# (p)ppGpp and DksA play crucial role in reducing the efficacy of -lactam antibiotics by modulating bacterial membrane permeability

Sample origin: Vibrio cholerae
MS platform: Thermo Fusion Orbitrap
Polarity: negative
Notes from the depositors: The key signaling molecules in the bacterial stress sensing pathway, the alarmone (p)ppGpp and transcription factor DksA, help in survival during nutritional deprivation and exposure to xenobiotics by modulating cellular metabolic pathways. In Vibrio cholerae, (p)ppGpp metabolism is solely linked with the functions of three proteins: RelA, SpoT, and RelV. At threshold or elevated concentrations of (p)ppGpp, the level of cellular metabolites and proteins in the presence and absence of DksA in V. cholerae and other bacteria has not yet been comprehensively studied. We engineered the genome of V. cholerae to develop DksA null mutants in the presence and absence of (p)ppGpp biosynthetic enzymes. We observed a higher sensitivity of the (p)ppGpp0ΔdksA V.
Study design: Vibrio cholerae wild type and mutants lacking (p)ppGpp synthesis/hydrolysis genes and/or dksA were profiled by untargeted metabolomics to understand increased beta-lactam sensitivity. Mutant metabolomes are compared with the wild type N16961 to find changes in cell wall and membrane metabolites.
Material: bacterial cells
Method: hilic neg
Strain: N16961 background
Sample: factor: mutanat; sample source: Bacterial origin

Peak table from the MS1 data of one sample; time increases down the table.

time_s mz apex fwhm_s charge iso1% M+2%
448 832.984 1.1e5 12 2 54 -
448 698.500 1.1e5 12 - - -
448 696.989 1.1e5 21 - - -
448 731.992 1.1e5 12 - - -
448 657.499 1.1e5 12 - - -
448 973.029 1.0e5 11 - - -
448 843.016 9.7e4 11 - - -
448 838.044 9.5e4 9 - - -
448 686.018 9.2e4 12 2 72 -
448 873.985 8.9e4 12 - - -
448 809.524 8.8e4 11 - - -
448 802.015 8.8e4 11 2 53 -
448 720.012 8.4e4 9 - - -
448 914.988 8.4e4 11 - - -
448 920.047 8.3e4 11 - - -
448 780.504 8.3e4 12 - - -
448 533.993 8.1e4 14 - - -
448 821.505 8.0e4 12 - - -
448 850.526 8.0e4 11 - - -
448 862.507 7.4e4 11 - - -
448 891.528 7.3e4 9 - - -
448 761.013 7.3e4 9 - - -
448 127.996 7.2e4 19 - - -
448 932.530 6.9e4 11 - - -
448 616.497 6.8e4 16 - - -
448 854.998 6.6e4 12 - - -
448 575.495 6.6e4 14 - - -
449 141.017 1.0e8 23 - - -
449 567.006 8.2e5 7 1 14 6
449 649.010 5.6e5 7 1 20 6
449 731.013 3.4e5 7 1 18 -
449 346.019 1.8e5 23 - - -
449 140.572 1.5e5 14 - - -
449 813.016 1.4e5 7 - - -
449 608.990 1.3e5 18 - - -
449 444.985 1.3e5 21 - - -
449 627.976 1.1e5 19 1 24 -
449 918.980 1.1e5 7 - - -
449 746.988 9.7e4 7 - - -
449 860.996 7.2e4 19 - - -
451 320.997 8.5e5 7 1 9 7
451 99.006 5.3e5 30 - - -
451 181.009 4.5e5 25 1 4 -
451 116.972 3.3e5 30 - - -
451 672.971 2.1e5 7 1 16 -
451 590.968 1.8e5 7 - - -
451 442.993 1.6e5 7 - - -
451 238.994 1.5e5 9 - - -
451 388.984 1.3e5 7 - - -
451 754.974 1.3e5 9 1 19 -
451 140.999 1.3e5 23 - - -
451 836.978 1.3e5 7 - - -
451 524.996 1.1e5 7 - - -
451 508.965 1.0e5 11 - - -
451 664.984 9.6e4 5 - - -
451 404.004 8.2e4 9 - - -
451 306.982 7.2e4 7 - - -
453 246.981 2.3e5 9 - - -
453 360.990 2.0e5 9 1 11 -
453 328.984 1.9e5 25 - - -
453 278.987 1.2e5 9 - - -
453 426.961 8.0e4 11 - - -
457 125.043 8.6e4 11 - - -
457 262.955 8.0e4 21 - - -
476 96.970 2.2e5 716 - - -
494 132.946 8.9e4 18 - - -
511 145.098 3.7e5 12 1 7 -
513 133.014 8.3e4 120 - - -
517 173.104 1.0e5 12 1 6 -
549 122.025 6.8e4 223 - - -
641 116.972 6.6e4 106 - - -
699 108.902 8.6e4 290 - - -
841 122.025 6.7e4 95 - - -
872 122.025 7.0e4 88 - - -
981 122.025 7.5e4 54 - - -
981 89.024 6.6e4 424 - - -
989 108.902 8.1e4 186 - - -
997 217.003 1.2e5 603 - - -
1006 122.025 6.9e4 17 - - -
1150 122.025 6.6e4 23 - - -
1164 297.153 2.6e5 9 1 18 4
1168 311.169 8.9e5 9 1 20 4
1168 325.184 8.3e5 9 1 20 5
1169 255.233 1.1e6 11 1 18 1
1169 339.200 2.0e5 9 1 18 -
1169 279.233 1.1e5 9 1 20 -
1171 281.249 2.0e5 11 1 21 -
1173 283.264 1.0e6 12 1 20 2
1173 227.005 1.1e5 589 1 6 9
1175 166.984 1.5e5 635 1 3 -
1217 134.894 8.0e4 96 - - -
1322 195.811 7.4e4 73 - - -
1324 197.808 1.0e5 71 - - -
